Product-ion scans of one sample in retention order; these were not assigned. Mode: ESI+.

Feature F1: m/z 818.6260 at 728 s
- x=184.080 y=999
- x=633.602 y=426
- x=185.081 y=195
- x=634.605 y=165
- x=631.587 y=126
- x=629.554 y=88
- x=632.592 y=84
- x=815.722 y=81
- x=264.277 y=79
- x=594.464 y=76
- x=105.074 y=72
- x=615.107 y=69
- x=340.770 y=68
- x=126.007 y=66
- x=266.280 y=66
- x=127.112 y=65
- x=173.029 y=63
- x=121.105 y=62
- x=348.838 y=62
- x=630.565 y=61
- x=688.596 y=61
- x=105.111 y=60
- x=381.350 y=60
- x=465.146 y=60
- x=177.183 y=59
- x=620.443 y=59
- x=147.056 y=58
- x=369.353 y=58

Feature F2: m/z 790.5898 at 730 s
- x=605.572 y=999
- x=606.573 y=438
- x=339.306 y=116
- x=607.579 y=113
- x=352.301 y=112
- x=265.259 y=107
- x=267.277 y=99
- x=184.081 y=92
- x=342.321 y=69
- x=123.121 y=65
- x=109.106 y=64
- x=111.121 y=63
- x=604.557 y=60
- x=177.170 y=60
- x=247.250 y=60
- x=105.076 y=59
- x=137.137 y=59
- x=341.316 y=57
- x=155.014 y=52
- x=95.090 y=50
- x=149.137 y=50
- x=603.555 y=47
- x=97.104 y=46
- x=421.282 y=41
- x=124.124 y=39
- x=569.880 y=39
- x=183.864 y=39
- x=249.265 y=37

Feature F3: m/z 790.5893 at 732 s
- x=605.571 y=999
- x=606.580 y=483
- x=184.079 y=189
- x=352.303 y=160
- x=341.320 y=114
- x=607.584 y=84
- x=381.338 y=67
- x=265.268 y=66
- x=135.120 y=66
- x=421.283 y=64
- x=268.278 y=61
- x=267.275 y=56
- x=579.229 y=54
- x=121.107 y=52
- x=149.141 y=48
- x=351.304 y=48
- x=95.091 y=46
- x=353.310 y=43
- x=606.498 y=43
- x=151.153 y=42
- x=342.320 y=42
- x=112.127 y=41
- x=264.248 y=41
- x=399.141 y=41
- x=339.306 y=39
- x=648.693 y=39
- x=167.114 y=38
- x=608.616 y=38

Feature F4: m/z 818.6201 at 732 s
- x=184.080 y=999
- x=633.608 y=349
- x=634.608 y=255
- x=631.596 y=166
- x=632.596 y=150
- x=185.082 y=112
- x=135.126 y=110
- x=264.283 y=108
- x=369.354 y=107
- x=632.673 y=93
- x=266.281 y=84
- x=447.298 y=83
- x=527.467 y=82
- x=630.590 y=82
- x=365.342 y=81
- x=167.047 y=77
- x=139.143 y=76
- x=301.160 y=76
- x=104.865 y=75
- x=551.893 y=75
- x=86.102 y=74
- x=114.102 y=74
- x=633.667 y=72
- x=267.275 y=71
- x=313.819 y=71
- x=204.093 y=70
- x=621.508 y=70
- x=692.450 y=70

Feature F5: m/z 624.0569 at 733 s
- x=622.053 y=999
- x=540.027 y=149
- x=558.037 y=53
- x=456.004 y=50
- x=393.988 y=47
- x=478.006 y=47
- x=331.964 y=41
- x=476.012 y=35
- x=624.050 y=30
- x=415.989 y=25
- x=413.994 y=25
- x=541.030 y=22
- x=269.947 y=18
- x=274.945 y=18
- x=458.001 y=17
- x=416.982 y=17
- x=373.977 y=16
- x=290.944 y=16
- x=287.963 y=15
- x=333.963 y=15
- x=206.985 y=14
- x=245.946 y=13
- x=289.954 y=13
- x=329.964 y=13
- x=247.945 y=13
- x=394.985 y=12
- x=622.209 y=12
- x=268.995 y=12

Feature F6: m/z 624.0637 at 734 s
- x=622.054 y=999
- x=540.028 y=140
- x=478.009 y=64
- x=558.042 y=53
- x=624.060 y=49
- x=331.969 y=38
- x=393.988 y=34
- x=456.008 y=34
- x=415.996 y=33
- x=476.011 y=29
- x=541.035 y=23
- x=351.975 y=23
- x=332.958 y=18
- x=479.010 y=17
- x=274.944 y=16
- x=353.964 y=16
- x=204.979 y=16
- x=373.979 y=16
- x=413.992 y=15
- x=185.958 y=14
- x=269.953 y=14
- x=290.942 y=14
- x=354.949 y=14
- x=349.988 y=13
- x=125.997 y=12
- x=458.012 y=12
- x=191.961 y=12
- x=333.960 y=12

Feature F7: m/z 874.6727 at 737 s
- x=689.667 y=999
- x=687.662 y=572
- x=690.675 y=425
- x=688.676 y=214
- x=352.292 y=205
- x=423.396 y=167
- x=425.405 y=142
- x=265.257 y=134
- x=292.298 y=134
- x=691.699 y=133
- x=184.078 y=127
- x=838.703 y=127
- x=135.124 y=124
- x=240.060 y=120
- x=284.826 y=118
- x=283.021 y=116
- x=139.082 y=114
- x=385.210 y=114
- x=690.265 y=114
- x=454.664 y=111
- x=613.528 y=111
- x=95.091 y=109
- x=226.270 y=109
- x=494.158 y=107
- x=244.087 y=105
- x=393.250 y=105
- x=633.548 y=105
- x=160.925 y=104

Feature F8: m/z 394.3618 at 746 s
- x=394.363 y=999
- x=134.102 y=162
- x=149.030 y=106
- x=323.274 y=78
- x=150.032 y=65
- x=322.266 y=62
- x=349.253 y=60
- x=116.990 y=57
- x=161.140 y=56
- x=313.191 y=56
- x=316.282 y=44
- x=184.990 y=43
- x=142.982 y=42
- x=233.129 y=42
- x=379.211 y=42
- x=255.151 y=41
- x=285.229 y=41
- x=348.167 y=41
- x=136.130 y=40
- x=118.968 y=39
- x=211.084 y=39
- x=347.181 y=39
- x=168.982 y=38
- x=219.268 y=38
- x=228.148 y=38
- x=311.678 y=37
- x=392.422 y=37
- x=177.013 y=36

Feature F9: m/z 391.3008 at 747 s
- x=149.029 y=999
- x=134.100 y=963
- x=322.264 y=784
- x=389.284 y=173
- x=250.170 y=155
- x=389.300 y=149
- x=160.127 y=145
- x=149.132 y=140
- x=337.297 y=138
- x=387.974 y=136
- x=361.247 y=134
- x=151.156 y=130
- x=58.934 y=128
- x=349.202 y=128
- x=303.773 y=126
- x=323.272 y=126
- x=323.388 y=126
- x=207.037 y=124
- x=270.204 y=124
- x=213.023 y=122
- x=358.430 y=122
- x=197.971 y=121
- x=281.177 y=121
- x=349.245 y=121
- x=387.179 y=121
- x=133.093 y=117
- x=155.091 y=117
- x=219.080 y=117

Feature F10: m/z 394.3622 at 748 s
- x=394.363 y=999
- x=134.101 y=178
- x=322.265 y=97
- x=323.271 y=64
- x=135.105 y=32
- x=251.177 y=22
- x=88.084 y=16
- x=149.029 y=13
- x=285.233 y=12
- x=150.032 y=11
- x=324.276 y=10
- x=324.369 y=10
- x=156.994 y=8
- x=171.003 y=8
- x=357.291 y=8
- x=304.204 y=8
- x=166.062 y=8
- x=117.965 y=8
- x=213.090 y=8
- x=352.215 y=8
- x=353.223 y=8
- x=171.119 y=8
- x=306.218 y=8
- x=91.883 y=8
- x=116.132 y=7
- x=172.116 y=7
- x=362.022 y=7
- x=169.039 y=7

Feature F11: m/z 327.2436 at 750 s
- x=327.242 y=999
- x=325.224 y=248
- x=115.974 y=134
- x=325.304 y=126
- x=210.890 y=111
- x=133.945 y=102
- x=284.300 y=100
- x=148.087 y=95
- x=236.908 y=95
- x=150.036 y=94
- x=177.109 y=89
- x=255.221 y=89
- x=239.162 y=87
- x=263.883 y=87
- x=121.076 y=84
- x=133.004 y=84
- x=258.189 y=84
- x=201.134 y=82
- x=233.944 y=82
- x=165.117 y=79
- x=158.076 y=77
- x=221.881 y=77
- x=230.150 y=76
- x=111.084 y=75
- x=117.083 y=75
- x=144.995 y=75
- x=163.147 y=75
- x=170.160 y=75

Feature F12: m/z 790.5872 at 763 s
- x=605.572 y=999
- x=606.582 y=550
- x=267.276 y=166
- x=603.566 y=155
- x=339.317 y=123
- x=607.592 y=122
- x=491.335 y=107
- x=421.296 y=104
- x=265.264 y=100
- x=353.303 y=99
- x=605.826 y=98
- x=789.039 y=95
- x=605.663 y=92
- x=512.793 y=90
- x=235.113 y=83
- x=650.162 y=82
- x=379.296 y=80
- x=314.108 y=79
- x=425.143 y=78
- x=650.634 y=78
- x=155.018 y=76
- x=136.137 y=75
- x=137.143 y=75
- x=164.022 y=74
- x=455.385 y=74
- x=149.146 y=72
- x=98.993 y=71
- x=184.081 y=71

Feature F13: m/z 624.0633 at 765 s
- x=622.055 y=999
- x=540.029 y=187
- x=478.010 y=64
- x=331.970 y=56
- x=558.041 y=55
- x=393.986 y=44
- x=476.016 y=43
- x=541.036 y=28
- x=624.056 y=28
- x=413.995 y=28
- x=353.975 y=25
- x=456.007 y=23
- x=125.997 y=21
- x=458.003 y=21
- x=290.942 y=19
- x=415.989 y=18
- x=247.942 y=17
- x=289.961 y=17
- x=477.008 y=17
- x=559.036 y=17
- x=494.025 y=16
- x=349.982 y=16
- x=290.012 y=15
- x=309.962 y=15
- x=333.967 y=15
- x=245.946 y=14
- x=416.983 y=13
- x=285.964 y=13

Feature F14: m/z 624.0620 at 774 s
- x=622.055 y=999
- x=540.029 y=144
- x=478.010 y=68
- x=558.039 y=63
- x=624.060 y=47
- x=456.006 y=35
- x=476.010 y=33
- x=393.989 y=32
- x=413.995 y=29
- x=541.034 y=27
- x=415.987 y=26
- x=289.954 y=22
- x=373.986 y=21
- x=331.969 y=19
- x=351.976 y=17
- x=291.952 y=16
- x=292.933 y=15
- x=168.010 y=13
- x=329.976 y=12
- x=479.014 y=11
- x=371.983 y=11
- x=349.982 y=11
- x=311.959 y=10

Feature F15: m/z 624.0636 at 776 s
- x=622.056 y=999
- x=540.029 y=187
- x=478.011 y=95
- x=558.040 y=66
- x=476.012 y=57
- x=456.005 y=44
- x=393.985 y=43
- x=415.995 y=41
- x=331.966 y=32
- x=414.000 y=31
- x=458.009 y=27
- x=353.968 y=24
- x=624.063 y=20
- x=541.027 y=20
- x=269.951 y=19
- x=289.953 y=19
- x=351.977 y=19
- x=479.010 y=17
- x=287.962 y=15
- x=394.991 y=15
- x=332.955 y=15
- x=412.001 y=14
- x=559.038 y=14
- x=228.002 y=14
- x=270.938 y=13
- x=274.943 y=13
- x=371.984 y=13
- x=186.970 y=13

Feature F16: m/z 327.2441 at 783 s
- x=327.244 y=999
- x=325.227 y=216
- x=283.125 y=195
- x=135.121 y=128
- x=215.896 y=119
- x=147.124 y=102
- x=114.102 y=98
- x=246.885 y=94
- x=313.163 y=94
- x=214.885 y=93
- x=228.900 y=93
- x=98.966 y=89
- x=118.973 y=86
- x=225.109 y=86
- x=204.878 y=85
- x=110.105 y=81
- x=171.095 y=80
- x=288.181 y=80
- x=98.103 y=79
- x=155.097 y=79
- x=240.897 y=79
- x=266.152 y=77
- x=197.064 y=75
- x=107.093 y=73
- x=131.092 y=73
- x=137.141 y=73
- x=231.872 y=73
- x=233.909 y=72

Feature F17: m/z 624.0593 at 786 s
- x=622.056 y=999
- x=540.030 y=130
- x=478.010 y=73
- x=558.042 y=44
- x=476.013 y=41
- x=393.991 y=41
- x=624.068 y=36
- x=413.995 y=32
- x=541.033 y=28
- x=456.006 y=27
- x=415.994 y=25
- x=331.969 y=25
- x=351.971 y=24
- x=353.970 y=17
- x=290.942 y=15
- x=479.000 y=14
- x=292.937 y=13
- x=559.045 y=12
- x=354.968 y=11
- x=416.984 y=11
- x=291.944 y=10

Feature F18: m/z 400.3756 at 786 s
- x=400.377 y=999
- x=284.267 y=144
- x=287.248 y=110
- x=384.356 y=104
- x=203.889 y=101
- x=146.058 y=95
- x=180.015 y=93
- x=315.216 y=93
- x=361.838 y=90
- x=109.117 y=89
- x=227.135 y=89
- x=98.966 y=87
- x=223.071 y=87
- x=199.087 y=86
- x=311.311 y=84
- x=233.003 y=83
- x=257.115 y=83
- x=323.253 y=83
- x=214.136 y=78
- x=221.192 y=78
- x=285.239 y=78
- x=305.968 y=78
- x=98.986 y=77
- x=309.189 y=77
- x=123.115 y=74
- x=124.094 y=74
- x=140.988 y=74
- x=345.130 y=74

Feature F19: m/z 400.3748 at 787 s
- x=400.373 y=999
- x=202.136 y=133
- x=199.157 y=124
- x=260.209 y=124
- x=333.839 y=124
- x=160.120 y=113
- x=176.993 y=113
- x=234.127 y=110
- x=311.164 y=110
- x=388.007 y=110
- x=190.145 y=108
- x=353.276 y=104
- x=319.323 y=103
- x=310.204 y=101
- x=151.081 y=99
- x=357.330 y=97
- x=109.019 y=94
- x=235.037 y=94
- x=328.276 y=94
- x=398.444 y=94
- x=229.988 y=92
- x=240.169 y=92
- x=246.205 y=92
- x=316.297 y=92
- x=121.061 y=88
- x=172.140 y=88
- x=161.103 y=86
- x=229.009 y=86

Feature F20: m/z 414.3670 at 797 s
- x=414.366 y=999
- x=151.108 y=191
- x=399.338 y=159
- x=161.154 y=157
- x=119.087 y=155
- x=227.020 y=149
- x=246.184 y=142
- x=197.094 y=138
- x=227.233 y=138
- x=247.220 y=123
- x=116.046 y=121
- x=108.046 y=119
- x=367.339 y=117
- x=118.085 y=113
- x=349.246 y=113
- x=341.280 y=111
- x=412.347 y=111
- x=171.129 y=108
- x=223.934 y=108
- x=225.119 y=108
- x=258.178 y=108
- x=175.155 y=106
- x=244.164 y=104
- x=117.061 y=102
- x=400.339 y=102
- x=155.001 y=98
- x=172.124 y=98
- x=374.066 y=98

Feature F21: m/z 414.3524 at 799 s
- x=414.353 y=999
- x=142.110 y=132
- x=395.030 y=116
- x=399.340 y=114
- x=168.028 y=112
- x=117.064 y=106
- x=175.138 y=106
- x=325.167 y=106
- x=245.160 y=99
- x=163.100 y=98
- x=138.967 y=96
- x=232.157 y=96
- x=344.271 y=95
- x=151.025 y=93
- x=299.141 y=91
- x=379.184 y=91
- x=113.056 y=90
- x=189.084 y=90
- x=183.913 y=88
- x=412.332 y=88
- x=395.282 y=86
- x=228.281 y=85
- x=254.104 y=85
- x=341.147 y=85
- x=259.192 y=83
- x=255.166 y=78
- x=267.144 y=78
- x=356.099 y=77

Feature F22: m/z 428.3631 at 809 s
- x=428.362 y=999
- x=119.082 y=120
- x=161.958 y=100
- x=126.055 y=87
- x=254.941 y=87
- x=145.942 y=86
- x=193.135 y=82
- x=313.112 y=82
- x=136.061 y=81
- x=268.097 y=81
- x=322.295 y=81
- x=271.817 y=77
- x=184.162 y=76
- x=271.080 y=75
- x=302.760 y=75
- x=315.099 y=75
- x=246.174 y=72
- x=248.138 y=72
- x=267.063 y=72
- x=342.750 y=72
- x=319.106 y=71
- x=179.091 y=65
- x=107.080 y=63
- x=156.127 y=61
- x=298.136 y=61
- x=327.207 y=60
- x=244.147 y=58
- x=272.223 y=58

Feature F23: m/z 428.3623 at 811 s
- x=428.365 y=999
- x=425.349 y=113
- x=426.344 y=110
- x=171.099 y=93
- x=258.122 y=92
- x=129.091 y=86
- x=253.146 y=84
- x=175.147 y=78
- x=185.121 y=78
- x=425.261 y=78
- x=239.087 y=77
- x=398.324 y=77
- x=95.083 y=76
- x=321.326 y=76
- x=363.039 y=76
- x=119.072 y=75
- x=367.186 y=75
- x=205.108 y=73
- x=158.952 y=70
- x=308.184 y=70
- x=178.154 y=68
- x=385.130 y=68
- x=288.223 y=65
- x=325.182 y=65
- x=166.051 y=64
- x=413.339 y=62
- x=293.205 y=61
- x=165.153 y=60

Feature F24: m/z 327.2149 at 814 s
- x=327.215 y=999
- x=284.288 y=110
- x=232.869 y=104
- x=158.956 y=94
- x=215.875 y=94
- x=190.898 y=93
- x=325.204 y=91
- x=233.881 y=81
- x=244.234 y=78
- x=162.079 y=77
- x=107.083 y=76
- x=167.030 y=76
- x=141.122 y=75
- x=124.112 y=72
- x=181.166 y=71
- x=201.122 y=66
- x=223.137 y=66
- x=159.109 y=65
- x=215.128 y=65
- x=220.856 y=64
- x=219.856 y=63
- x=228.888 y=63
- x=325.170 y=63
- x=143.051 y=62
- x=221.912 y=62
- x=243.875 y=62
- x=305.197 y=62
- x=253.889 y=61

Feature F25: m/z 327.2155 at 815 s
- x=327.216 y=999
- x=233.889 y=133
- x=325.197 y=132
- x=158.955 y=124
- x=222.854 y=119
- x=220.861 y=115
- x=212.217 y=97
- x=211.095 y=94
- x=284.289 y=91
- x=185.110 y=90
- x=115.962 y=88
- x=161.089 y=86
- x=197.081 y=86
- x=227.017 y=86
- x=177.165 y=84
- x=243.873 y=84
- x=170.987 y=82
- x=185.879 y=82
- x=212.872 y=78
- x=141.042 y=76
- x=238.869 y=76
- x=255.199 y=76
- x=242.857 y=75
- x=199.039 y=74
- x=256.259 y=74
- x=282.265 y=72
- x=312.312 y=72
- x=192.865 y=71

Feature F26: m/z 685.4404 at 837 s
- x=685.445 y=999
- x=190.904 y=168
- x=683.453 y=92
- x=176.034 y=89
- x=233.072 y=83
- x=274.890 y=82
- x=290.824 y=80
- x=221.082 y=77
- x=202.950 y=76
- x=359.215 y=76
- x=227.012 y=75
- x=295.925 y=72
- x=306.272 y=70
- x=369.283 y=69
- x=405.246 y=69
- x=395.138 y=65
- x=519.222 y=63
- x=581.852 y=59
- x=381.181 y=56
- x=158.967 y=54
- x=347.061 y=54
- x=446.786 y=54
- x=621.992 y=54
- x=431.342 y=53
- x=315.193 y=52
- x=494.579 y=52
- x=643.401 y=52
- x=191.902 y=50

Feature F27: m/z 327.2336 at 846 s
- x=327.234 y=999
- x=325.221 y=198
- x=115.964 y=192
- x=245.883 y=143
- x=223.159 y=131
- x=158.966 y=123
- x=90.980 y=120
- x=182.109 y=117
- x=194.896 y=114
- x=206.868 y=100
- x=210.883 y=100
- x=116.970 y=96
- x=239.162 y=96
- x=162.015 y=94
- x=174.865 y=94
- x=212.886 y=93
- x=240.143 y=93
- x=208.128 y=88
- x=215.897 y=88
- x=266.212 y=88
- x=220.882 y=87
- x=128.967 y=85
- x=199.151 y=84
- x=148.032 y=82
- x=171.082 y=79
- x=186.222 y=79
- x=189.128 y=79
- x=235.899 y=78

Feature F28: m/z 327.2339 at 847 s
- x=327.233 y=999
- x=325.214 y=208
- x=109.105 y=167
- x=115.967 y=158
- x=220.872 y=148
- x=210.890 y=125
- x=194.871 y=111
- x=159.113 y=100
- x=174.133 y=100
- x=203.889 y=100
- x=215.108 y=100
- x=233.907 y=100
- x=230.871 y=97
- x=188.078 y=92
- x=217.893 y=92
- x=211.084 y=91
- x=203.137 y=88
- x=284.185 y=88
- x=325.341 y=88
- x=117.970 y=87
- x=149.096 y=87
- x=260.952 y=85
- x=139.079 y=84
- x=216.892 y=81
- x=299.206 y=81
- x=191.000 y=79
- x=224.131 y=79
- x=283.140 y=79

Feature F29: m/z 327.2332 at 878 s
- x=327.233 y=999
- x=325.213 y=166
- x=220.878 y=127
- x=210.887 y=121
- x=223.883 y=115
- x=83.872 y=110
- x=126.965 y=107
- x=229.085 y=102
- x=225.155 y=99
- x=309.148 y=99
- x=115.968 y=94
- x=208.923 y=94
- x=240.162 y=93
- x=217.124 y=91
- x=212.878 y=89
- x=223.144 y=88
- x=164.914 y=86
- x=175.012 y=86
- x=314.243 y=86
- x=109.068 y=85
- x=197.983 y=85
- x=224.881 y=85
- x=239.161 y=83
- x=158.965 y=82
- x=205.863 y=82
- x=221.869 y=78
- x=135.119 y=77
- x=215.890 y=77

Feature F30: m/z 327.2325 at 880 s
- x=327.233 y=999
- x=325.225 y=141
- x=143.109 y=132
- x=231.856 y=122
- x=104.013 y=105
- x=128.960 y=98
- x=220.875 y=98
- x=188.132 y=97
- x=225.164 y=96
- x=184.210 y=94
- x=223.869 y=94
- x=158.968 y=93
- x=230.878 y=93
- x=133.973 y=91
- x=312.192 y=91
- x=233.906 y=89
- x=261.900 y=89
- x=298.133 y=86
- x=211.977 y=79
- x=117.963 y=78
- x=239.161 y=78
- x=239.882 y=78
- x=234.031 y=76
- x=151.029 y=75
- x=269.152 y=72
- x=140.988 y=71
- x=186.225 y=71
- x=259.125 y=71

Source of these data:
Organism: Homo sapiens
Instrument: maXis
Study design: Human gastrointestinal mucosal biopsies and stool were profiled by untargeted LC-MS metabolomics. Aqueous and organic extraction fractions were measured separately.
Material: internal standard mix
Method: organic extract, maXis
Run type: standard
Project: Human dataset
